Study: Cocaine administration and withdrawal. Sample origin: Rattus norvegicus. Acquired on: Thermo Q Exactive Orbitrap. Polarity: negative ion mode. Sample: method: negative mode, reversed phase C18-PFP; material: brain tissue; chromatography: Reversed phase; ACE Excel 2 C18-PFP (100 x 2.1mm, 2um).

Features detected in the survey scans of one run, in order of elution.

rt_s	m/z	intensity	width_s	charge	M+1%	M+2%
181	287.1	1.7e4	2	1	16	-
181	271.2	1.3e4	2	-	-	-
181	242.2	7.9e3	2	-	-	-
181	904.2	7.8e3	3	1	42	-
181	411.2	6.5e3	3	-	-	-
181	773.1	4.2e4	2	1	48	-
181	528.3	4.0e4	2	1	27	11
181	377.2	2.3e4	2	-	-	-
181	903.8	1.0e4	3	1	32	-
181	850.1	7.6e3	2	1	59	-
181	574.1	6.0e3	3	-	-	-
182	350.2	2.5e4	2	1	22	-
182	471.2	1.9e4	2	-	-	-
182	397.1	1.6e4	3	-	-	-
182	726.1	1.5e4	2	1	53	-
182	847.0	1.3e4	2	-	-	-
182	472.2	1.0e4	2	1	42	-
182	820.5	9.8e3	2	1	32	-
182	795.1	9.1e3	4	-	-	-
182	399.2	6.6e3	3	-	-	-
182	656.3	6.3e3	7	-	-	-
182	816.9	6.2e3	4	-	-	-
182	253.1	1.8e4	2	-	-	-
182	465.1	1.4e4	2	-	-	-
182	338.3	8.9e3	2	-	-	-
182	921.3	8.7e3	2	-	-	-
182	713.5	5.8e3	4	1	57	-
183	912.5	5.9e3	3	-	-	-
183	504.2	5.7e3	3	-	-	-
184	314.2	7.5e3	2	1	33	-
184	507.3	5.9e3	3	-	-	-
184	373.1	1.8e4	3	1	26	-
185	880.2	3.8e4	3	1	22	-
185	283.1	2.9e4	2	1	21	16
185	981.3	1.3e4	3	1	80	-
185	638.7	9.0e3	2	1	60	-
185	816.6	7.0e3	2	-	-	-
185	348.9	6.8e3	3	-	-	-
185	530.9	5.2e4	2	1	17	13
185	970.8	3.5e4	2	1	24	-
185	442.2	7.6e3	2	-	-	-
185	305.2	6.1e3	2	-	-	-
185	553.2	5.9e3	2	-	-	-
186	558.7	1.5e4	2	-	-	-
186	224.1	1.0e4	2	-	-	-
186	989.4	6.5e3	2	-	-	-
186	603.4	6.0e3	3	-	-	-
186	739.4	7.1e3	4	1	59	-
188	312.2	9.7e3	3	1	35	-
188	791.9	7.6e3	3	-	-	-
188	677.4	7.5e3	3	-	-	-
188	846.1	6.3e3	4	-	-	-
188	228.1	3.6e4	2	-	-	-
188	802.6	9.3e3	4	-	-	-
188	771.9	9.2e3	5	-	-	-
188	773.0	7.3e3	3	-	-	-
188	328.0	7.1e3	4	-	-	-
188	322.1	6.9e3	3	1	31	-
188	300.2	6.8e3	4	-	-	-
188	385.0	6.5e3	2	-	-	-
188	847.1	5.9e3	1	-	-	-
188	754.0	4.0e4	2	1	44	-
188	507.0	3.8e4	3	-	-	-
188	751.9	3.7e4	3	1	42	-
188	511.0	3.6e4	2	1	22	-
188	627.7	2.2e4	2	1	40	-
188	629.8	1.8e4	2	1	46	29
188	775.8	1.5e4	3	1	55	-
188	632.9	1.2e4	2	1	28	-
188	483.9	8.7e3	3	-	-	-
188	787.7	8.1e3	2	-	-	-
188	534.3	7.9e3	4	-	-	-
188	770.0	7.8e3	3	-	-	-
188	468.3	6.5e3	4	1	41	-
188	470.3	6.3e3	3	-	-	-
188	589.2	6.2e3	3	-	-	-
188	789.9	5.8e3	3	1	77	-
189	619.4	4.5e4	4	1	45	9
189	998.7	3.8e4	2	1	30	-
189	996.7	3.3e4	2	1	36	-
189	773.8	2.6e4	2	1	36	-
189	755.9	2.4e4	2	1	39	17
189	229.2	1.7e4	2	1	21	-
189	629.1	1.6e4	3	-	-	-
189	225.1	1.4e4	4	-	-	-
189	325.7	1.1e4	4	-	-	-
189	750.0	1.0e4	3	1	57	-
189	795.0	8.0e3	3	1	76	-
189	959.2	6.6e3	4	-	-	-
189	881.9	6.4e3	2	-	-	-
189	235.2	6.2e3	2	-	-	-
189	854.0	6.2e3	5	1	62	-
189	282.2	5.9e3	8	-	-	-
189	994.8	1.7e4	2	1	65	-
189	858.6	1.7e4	3	-	-	-
189	527.0	9.9e3	4	-	-	-
189	793.8	8.9e3	4	-	-	-
189	361.2	6.6e3	2	-	-	-
190	859.0	1.2e4	4	-	-	-
190	792.8	9.6e3	4	-	-	-
